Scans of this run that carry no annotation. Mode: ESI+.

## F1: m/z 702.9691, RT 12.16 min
{"msms": [[158.963, 449], [226.950, 999], [430.911, 830], [439.199, 212], [495.263, 728], [498.900, 404], [551.325, 326], [607.378, 192], [663.446, 443], [701.404, 406]]}

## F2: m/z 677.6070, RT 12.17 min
{"msms": [[435.278, 76], [439.198, 150], [495.262, 621], [496.265, 144], [551.323, 294], [590.467, 90], [607.389, 123], [663.452, 999], [664.458, 161], [675.461, 80]]}

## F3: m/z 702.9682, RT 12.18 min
{"msms": [[158.964, 540], [226.951, 960], [430.913, 999], [439.203, 555], [495.264, 688], [551.322, 348], [566.888, 285], [663.453, 395], [699.471, 434], [701.406, 573]]}

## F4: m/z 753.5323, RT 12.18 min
{"msms": [[226.956, 129], [685.433, 999], [686.435, 679], [687.443, 169], [709.379, 814], [710.387, 341], [711.378, 675], [712.380, 333], [713.391, 119], [750.522, 113]]}

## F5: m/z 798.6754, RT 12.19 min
{"msms": [[107.071, 90], [133.074, 150], [136.111, 999], [137.107, 225], [226.949, 267], [228.960, 99], [498.889, 101], [566.898, 104], [685.425, 90], [796.479, 122]]}

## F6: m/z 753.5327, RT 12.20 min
{"msms": [[94.068, 60], [226.951, 82], [685.435, 999], [686.438, 506], [687.443, 113], [702.862, 59], [709.382, 404], [710.382, 238], [711.381, 283], [712.381, 213]]}

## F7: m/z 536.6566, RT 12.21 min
{"msms": [[228.996, 678], [255.291, 580], [265.962, 839], [269.003, 666], [282.316, 999], [284.296, 839], [318.792, 765], [347.099, 765], [533.322, 974], [534.487, 740]]}

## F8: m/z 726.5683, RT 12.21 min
{"msms": [[685.437, 999], [686.440, 423], [687.443, 103]]}

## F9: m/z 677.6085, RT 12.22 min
{"msms": [[435.277, 171], [439.206, 206], [495.266, 535], [496.271, 186], [551.334, 296], [552.331, 196], [607.391, 241], [663.453, 999], [664.457, 528], [665.452, 96]]}

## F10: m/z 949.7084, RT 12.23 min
{"msms": [[226.951, 809], [479.235, 352], [502.235, 240], [535.269, 259], [536.269, 248], [564.278, 236], [565.283, 999], [566.283, 325], [594.278, 255], [947.584, 298]]}

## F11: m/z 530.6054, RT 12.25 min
{"msms": [[78.950, 367], [159.005, 378], [173.158, 277], [188.051, 277], [227.005, 999], [288.222, 271], [292.336, 260], [363.020, 282], [527.461, 339], [528.680, 570]]}

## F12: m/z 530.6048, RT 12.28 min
{"msms": [[156.180, 405], [227.007, 999], [229.245, 422], [256.006, 379], [363.021, 430], [395.168, 422], [398.741, 405], [528.536, 405], [528.573, 474], [528.674, 758]]}

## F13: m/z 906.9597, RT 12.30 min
{"msms": [[159.001, 304], [227.004, 999], [363.013, 298], [431.019, 178], [499.022, 253], [635.029, 343], [703.031, 397], [771.037, 413], [837.669, 168], [903.776, 187]]}

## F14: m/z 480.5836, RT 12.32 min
{"msms": [[159.035, 689], [227.056, 689], [311.363, 675], [343.290, 675], [344.305, 732], [346.232, 577], [435.482, 619], [477.718, 999], [477.751, 760], [480.587, 675]]}

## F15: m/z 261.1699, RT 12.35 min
{"msms": [[91.122, 754], [129.858, 774], [147.116, 795], [162.949, 999], [180.973, 856], [234.838, 917], [248.187, 795], [259.215, 856]]}

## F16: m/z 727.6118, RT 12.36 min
{"msms": [[227.008, 67], [252.944, 47], [496.365, 49], [657.502, 50], [685.602, 999], [686.606, 530], [687.605, 96], [688.604, 50], [725.688, 49], [725.834, 53]]}

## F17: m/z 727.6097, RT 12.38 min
{"msms": [[226.951, 77], [337.103, 44], [362.933, 58], [683.581, 55], [685.436, 999], [686.440, 636], [687.441, 188], [688.450, 100], [725.540, 66], [727.600, 100]]}

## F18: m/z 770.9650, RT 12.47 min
{"msms": [[158.967, 125], [226.951, 999], [235.129, 100], [362.922, 234], [363.927, 95], [430.912, 345], [498.899, 350], [566.885, 232], [634.877, 140], [701.381, 81]]}

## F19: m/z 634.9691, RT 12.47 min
{"msms": [[158.963, 199], [158.994, 90], [226.950, 999], [283.258, 97], [362.923, 666], [430.913, 432], [431.915, 84], [498.900, 151], [632.491, 115], [633.424, 113]]}

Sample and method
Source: Cyanobacteria
Instrument: maXis
Preparation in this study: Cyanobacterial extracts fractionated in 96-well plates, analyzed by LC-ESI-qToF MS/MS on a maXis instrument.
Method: LC-ESI-qToF MS/MS, maXis
Title: Cyanobacteria
